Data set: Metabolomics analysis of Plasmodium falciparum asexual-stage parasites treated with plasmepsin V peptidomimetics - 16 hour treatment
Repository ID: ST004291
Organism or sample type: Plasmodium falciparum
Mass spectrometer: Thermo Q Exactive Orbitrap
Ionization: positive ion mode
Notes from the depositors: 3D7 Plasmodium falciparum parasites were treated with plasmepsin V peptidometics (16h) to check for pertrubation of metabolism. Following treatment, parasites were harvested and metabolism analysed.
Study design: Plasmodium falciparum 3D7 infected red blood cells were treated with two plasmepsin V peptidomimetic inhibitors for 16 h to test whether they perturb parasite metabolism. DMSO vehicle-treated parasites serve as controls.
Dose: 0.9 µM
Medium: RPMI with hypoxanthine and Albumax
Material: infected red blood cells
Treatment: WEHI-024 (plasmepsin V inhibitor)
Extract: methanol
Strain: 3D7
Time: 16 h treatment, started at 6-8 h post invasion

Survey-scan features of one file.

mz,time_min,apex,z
130.063,14.81,2.4e5,-
409.153,14.81,1.6e5,-
434.075,14.81,9.9e4,-
776.611,14.81,9.8e4,-
146.165,14.81,9.7e4,-
302.564,14.81,7.1e4,-
360.899,14.83,9.8e4,-
351.250,14.84,4.9e4,-
452.359,14.86,8.1e4,-
298.813,14.86,3.6e4,-
147.106,14.89,1.4e5,-
173.021,14.89,1.2e5,-
209.165,14.89,9.8e4,-
456.351,14.89,7.8e4,-
340.314,14.89,5.2e4,-
147.027,14.91,2.1e5,-
147.121,14.91,1.9e5,-
285.241,14.91,7.1e4,-
130.009,14.91,4.1e4,-
247.912,14.92,2.2e5,-
130.069,14.92,1.7e5,-
285.155,14.92,1.3e5,-
647.735,14.92,1.2e5,-
303.879,14.92,1.2e5,-
431.072,14.92,1.1e5,-
340.191,14.92,7.9e4,-
288.118,14.92,7.0e4,-
185.077,14.92,3.4e4,-
209.956,14.94,2.8e5,-
447.825,14.94,9.0e4,-
385.824,14.94,6.4e4,-
309.912,14.94,6.2e4,-
249.911,14.94,5.6e4,-
245.061,14.95,1.3e5,-
489.115,14.95,1.0e5,-
747.692,14.95,8.5e4,-
847.647,14.95,7.8e4,-
309.094,14.95,7.8e4,-
145.097,14.95,4.7e4,-
172.000,14.99,1.6e5,-
87.044,14.99,1.4e5,-
212.074,14.99,7.4e4,-
105.074,14.99,6.8e4,-
375.198,14.99,6.2e4,-
188.103,14.99,6.2e4,-
749.690,14.99,6.0e4,-
250.188,14.99,5.4e4,-
88.039,14.99,4.9e4,-
130.966,14.99,4.8e4,-
160.181,15.00,7.5e4,-
383.217,15.00,4.8e4,-
547.781,15.00,4.2e4,-
238.092,15.00,3.9e4,-
86.060,15.02,6.7e4,-
807.611,15.02,4.4e4,-
215.094,15.03,3.9e4,-
299.712,15.03,3.9e4,-
244.165,15.05,2.1e5,-
336.047,15.05,2.0e5,-
212.085,15.05,7.4e4,-
132.065,15.05,4.1e4,-
628.676,15.05,3.9e4,-
203.114,15.07,7.3e4,-
308.928,15.07,4.3e4,-
408.885,15.08,4.5e4,-
212.068,15.08,4.2e4,-
420.060,15.08,3.6e4,-
346.884,15.10,5.2e4,-
246.928,15.12,1.2e5,-
246.116,15.12,1.1e5,-
340.829,15.12,7.7e4,-
87.055,15.13,1.4e5,-
340.178,15.13,3.5e4,-
258.118,15.15,9.1e4,-
296.116,15.15,5.5e4,-
212.043,15.15,5.0e4,-
209.069,15.15,4.8e4,-
158.154,15.15,4.1e4,-
163.075,15.15,4.0e4,-
116.034,15.16,1.2e5,-
708.751,15.16,6.5e4,-
157.170,15.16,5.8e4,-
148.039,15.16,4.6e4,-
400.244,15.16,4.6e4,-
173.081,15.16,4.2e4,-
249.054,15.16,4.1e4,-
457.168,15.16,3.6e4,-
279.047,15.18,2.4e5,-
212.087,15.18,8.9e4,-
157.074,15.18,5.1e4,-
327.008,15.18,4.8e4,-
318.177,15.18,4.2e4,-
682.517,15.18,3.7e4,-
462.850,15.18,3.6e4,-
243.107,15.20,1.1e5,-
608.088,15.20,7.1e4,-
210.971,15.20,5.5e4,-
340.203,15.20,5.2e4,-
227.152,15.20,4.4e4,-
503.948,15.20,4.2e4,-
134.058,15.20,4.1e4,-
205.082,15.20,3.9e4,-
133.079,15.20,3.4e4,-
646.043,15.21,4.4e4,-
332.257,15.21,3.3e4,-
639.702,15.23,4.9e4,-
393.311,15.23,4.5e4,-
465.992,15.24,1.1e5,-
718.470,15.24,1.1e5,-
340.340,15.24,7.0e4,-
341.193,15.24,6.7e4,-
302.565,15.24,6.6e4,3
301.008,15.24,6.4e4,-
112.087,15.24,5.2e4,-
453.237,15.24,4.9e4,-
156.101,15.24,4.8e4,-
227.199,15.24,4.7e4,-
212.135,15.24,4.5e4,-
453.467,15.24,4.1e4,-
229.088,15.26,7.7e4,-
340.190,15.26,7.6e4,-
212.061,15.26,5.6e4,-
222.112,15.26,5.0e4,-
227.138,15.26,4.8e4,-
239.139,15.26,4.5e4,-
472.322,15.26,4.3e4,-
558.721,15.26,3.9e4,-
860.585,15.26,3.8e4,-
609.699,15.26,3.3e4,-
96.928,15.28,1.6e5,-
263.052,15.28,1.4e5,-
128.070,15.28,3.7e4,-
361.100,15.28,3.7e4,-
252.048,15.29,2.8e5,-
285.241,15.29,5.9e4,-
284.222,15.29,4.9e4,-
195.065,15.29,4.7e4,-
336.948,15.31,8.9e4,-
338.964,15.31,4.8e4,-
151.032,15.31,4.1e4,-
175.119,15.31,3.8e4,-
826.586,15.31,3.3e4,-
304.248,15.31,3.3e4,-
492.302,15.32,1.3e5,-
298.993,15.32,1.3e5,-
243.026,15.32,1.1e5,-
216.063,15.32,6.9e4,-
238.875,15.32,6.9e4,-
757.633,15.32,5.5e4,-
261.037,15.32,5.4e4,-
340.315,15.32,4.7e4,-
326.280,15.32,4.6e4,-
374.904,15.32,4.3e4,-
742.652,15.32,4.2e4,-
231.185,15.32,3.8e4,-
780.608,15.32,3.7e4,-
340.718,15.32,3.5e4,-
453.429,15.32,3.3e4,-
144.982,15.34,1.6e5,-
146.980,15.34,9.1e4,-
278.063,15.34,7.2e4,-
760.631,15.34,5.1e4,-
421.173,15.34,5.0e4,-
387.010,15.34,4.7e4,-
779.606,15.34,3.8e4,-
939.568,15.34,3.7e4,-
526.372,15.34,3.5e4,-
828.586,15.34,3.4e4,-
349.054,15.36,6.2e4,-
708.654,15.36,6.0e4,-
716.611,15.36,4.0e4,-
527.721,15.36,3.8e4,-
255.062,15.37,4.3e4,-
928.546,15.37,3.3e4,-
878.565,15.39,9.7e4,-
454.698,15.39,6.0e4,-
709.653,15.39,5.0e4,-
989.543,15.39,4.2e4,-
957.540,15.39,3.6e4,-
347.085,15.40,4.8e4,-
696.630,15.40,3.9e4,-
212.060,15.40,3.6e4,-
1039.516,15.40,3.4e4,-
840.609,15.42,1.4e5,-
246.916,15.42,7.3e4,-
171.005,15.42,6.0e4,-
151.096,15.42,5.3e4,-
707.654,15.42,4.6e4,-
977.522,15.42,4.1e4,-
269.053,15.42,3.8e4,-
659.677,15.42,3.5e4,-
689.676,15.42,3.5e4,-
180.871,15.44,6.6e4,-
284.872,15.44,5.7e4,-
1008.524,15.44,4.8e4,-
378.716,15.44,3.9e4,-
191.066,15.44,3.5e4,-
340.828,15.45,1.2e5,-
340.302,15.45,8.8e4,-
340.327,15.45,7.1e4,-
657.678,15.45,6.6e4,-
453.410,15.45,6.4e4,-
212.128,15.45,5.4e4,-
227.199,15.45,5.4e4,-
596.677,15.45,4.9e4,-
726.633,15.45,4.7e4,-
227.212,15.45,4.3e4,-
557.722,15.45,4.3e4,-
188.032,15.45,4.1e4,-
857.591,15.45,4.1e4,-
453.447,15.45,4.0e4,-
412.795,15.45,4.0e4,-
552.654,15.45,3.6e4,-
208.961,15.45,3.5e4,-
359.739,15.47,2.9e5,-
251.054,15.47,2.0e5,-
658.677,15.47,6.6e4,-
976.521,15.47,6.0e4,-
627.677,15.47,5.9e4,-
493.300,15.47,5.1e4,-
309.129,15.47,4.9e4,-
98.984,15.47,4.3e4,-
841.613,15.47,4.0e4,-
221.042,15.47,3.4e4,-
378.214,15.48,9.3e4,-
938.567,15.48,8.1e4,-
300.204,15.48,6.9e4,-
276.195,15.48,6.6e4,-
727.632,15.48,5.9e4,-
430.627,15.48,5.4e4,-
218.110,15.48,4.9e4,-
590.612,15.48,4.7e4,-
216.868,15.48,3.8e4,-
265.131,15.50,2.0e5,1
96.928,15.50,1.8e5,-
316.785,15.50,1.4e5,-
204.006,15.50,1.0e5,-
739.655,15.50,5.7e4,-
614.655,15.50,5.0e4,-
780.608,15.50,3.6e4,-
642.696,15.52,5.0e4,-
462.349,15.53,5.5e4,-
608.699,15.53,5.1e4,-
599.401,15.53,4.1e4,-
1027.497,15.53,3.6e4,-
478.742,15.55,9.0e4,-
414.742,15.55,9.0e4,-
131.034,15.55,6.8e4,-
142.026,15.55,4.5e4,-
914.521,15.55,4.5e4,-
166.071,15.55,4.4e4,-
235.092,15.55,4.4e4,-
278.080,15.56,2.1e5,1
187.000,15.56,1.2e5,-
372.751,15.56,7.1e4,-
215.062,15.56,5.2e4,-
789.632,15.56,4.6e4,-
412.795,15.56,4.4e4,-
113.071,15.56,3.6e4,-
340.188,15.58,8.5e4,-
540.742,15.58,7.1e4,-
340.315,15.58,6.3e4,-
577.698,15.58,5.9e4,-
227.136,15.58,5.2e4,-
245.978,15.58,3.5e4,-
265.886,15.58,3.3e4,-
452.699,15.60,9.7e4,-
742.652,15.60,4.6e4,-
365.084,15.60,4.5e4,-
316.036,15.60,3.4e4,-
880.564,15.60,3.3e4,-
347.167,15.61,2.2e5,1
181.961,15.61,1.3e5,-
876.568,15.61,1.1e5,-
144.006,15.61,9.1e4,-
160.080,15.61,6.4e4,-
707.656,15.61,5.8e4,-
340.178,15.61,4.7e4,-
216.057,15.61,4.4e4,-
265.179,15.61,3.4e4,-
640.698,15.63,1.7e5,-
740.654,15.63,1.3e5,-
778.609,15.63,1.2e5,-
858.588,15.63,7.2e4,-
978.522,15.63,6.9e4,-
908.565,15.63,6.2e4,-
319.873,15.63,5.9e4,-
177.091,15.63,4.8e4,-
196.105,15.63,4.5e4,-
1038.520,15.63,4.2e4,-
381.874,15.63,3.5e4,-
889.583,15.63,3.3e4,-
278.829,15.64,1.4e5,-
370.753,15.64,1.3e5,-
219.917,15.64,8.9e4,-
578.698,15.64,7.5e4,-
859.589,15.64,6.3e4,1
381.078,15.64,4.9e4,-
638.700,15.66,3.0e5,-
338.832,15.66,2.7e5,-
138.919,15.66,2.1e5,-
719.469,15.66,5.5e4,-
416.741,15.66,4.7e4,-
1076.476,15.66,4.3e4,-
939.566,15.66,4.2e4,-
681.741,15.66,4.1e4,-
514.699,15.68,6.3e4,-
526.722,15.68,5.1e4,-
909.566,15.68,4.7e4,-
842.607,15.68,4.1e4,-
302.899,15.68,3.5e4,-
438.788,15.69,2.1e5,-
738.656,15.69,1.8e5,-
284.171,15.69,1.5e5,-
576.699,15.69,1.4e5,-
957.544,15.69,4.2e4,-
1059.499,15.69,4.0e4,-
628.675,15.69,3.3e4,-
476.743,15.71,1.9e5,-
838.612,15.71,1.6e5,1
807.611,15.71,5.3e4,-
140.917,15.71,5.1e4,-
309.094,15.71,4.4e4,-
1040.521,15.71,4.0e4,-
1077.479,15.71,3.6e4,-
815.568,15.71,3.5e4,-
717.466,15.72,2.4e5,-
538.744,15.72,1.5e5,-
234.840,15.72,1.3e5,-
440.787,15.72,8.3e4,-
940.566,15.72,8.1e4,-
759.631,15.72,6.4e4,-
607.700,15.72,4.8e4,-
273.073,15.72,4.8e4,-
826.589,15.72,4.2e4,-
360.739,15.72,4.0e4,-
828.586,15.72,3.6e4,-
378.785,15.74,1.4e5,-
678.654,15.74,1.2e5,-
808.609,15.74,8.2e4,1
626.677,15.74,6.1e4,-
646.655,15.74,4.3e4,-
728.632,15.74,3.8e4,-
186.124,15.74,3.5e4,-
309.058,15.76,2.2e5,-
776.611,15.76,1.2e5,1
130.159,15.76,6.0e4,-
177.879,15.76,4.9e4,-
340.203,15.76,4.5e4,-
558.721,15.76,4.4e4,-
907.569,15.76,4.3e4,-
151.032,15.76,4.1e4,-
596.677,15.77,4.6e4,-
1027.496,15.77,4.5e4,-
746.210,15.77,4.3e4,-
790.630,15.77,4.1e4,-
680.650,15.77,4.1e4,-
1007.523,15.77,3.7e4,-
676.655,15.79,1.8e5,1
758.632,15.79,8.1e4,-
726.633,15.79,6.0e4,-
340.339,15.79,4.9e4,-
816.568,15.79,4.8e4,-
927.546,15.79,4.6e4,1
977.521,15.79,4.6e4,-
916.523,15.79,4.4e4,-
516.698,15.79,3.7e4,-
227.138,15.79,3.6e4,-
827.589,15.80,6.2e4,-
877.569,15.80,5.2e4,-
616.654,15.80,5.0e4,-
288.128,15.80,3.6e4,-
143.154,15.80,3.5e4,-
360.238,15.82,1.4e5,-
1078.476,15.82,4.9e4,-
247.166,15.82,4.5e4,-
1058.498,15.82,4.4e4,-
595.683,15.82,3.9e4,-
696.632,15.82,3.9e4,-
326.280,15.82,3.6e4,-
96.928,15.84,1.7e5,-
336.104,15.84,5.6e4,-
462.350,15.84,4.2e4,-
796.592,15.84,4.2e4,-
814.578,15.85,8.4e4,-
914.529,15.85,4.8e4,-
1014.490,15.85,4.8e4,-
745.618,15.85,4.2e4,-
812.587,15.87,8.9e4,-
852.537,15.87,4.9e4,-
652.629,15.87,4.4e4,-
550.678,15.87,4.3e4,-
713.630,15.87,4.3e4,-
912.543,15.87,4.0e4,-
763.605,15.87,4.0e4,-
132.065,15.87,4.0e4,-
695.641,15.87,3.6e4,-
288.007,15.88,1.3e5,-
349.766,15.88,7.2e4,-
650.634,15.88,7.0e4,-
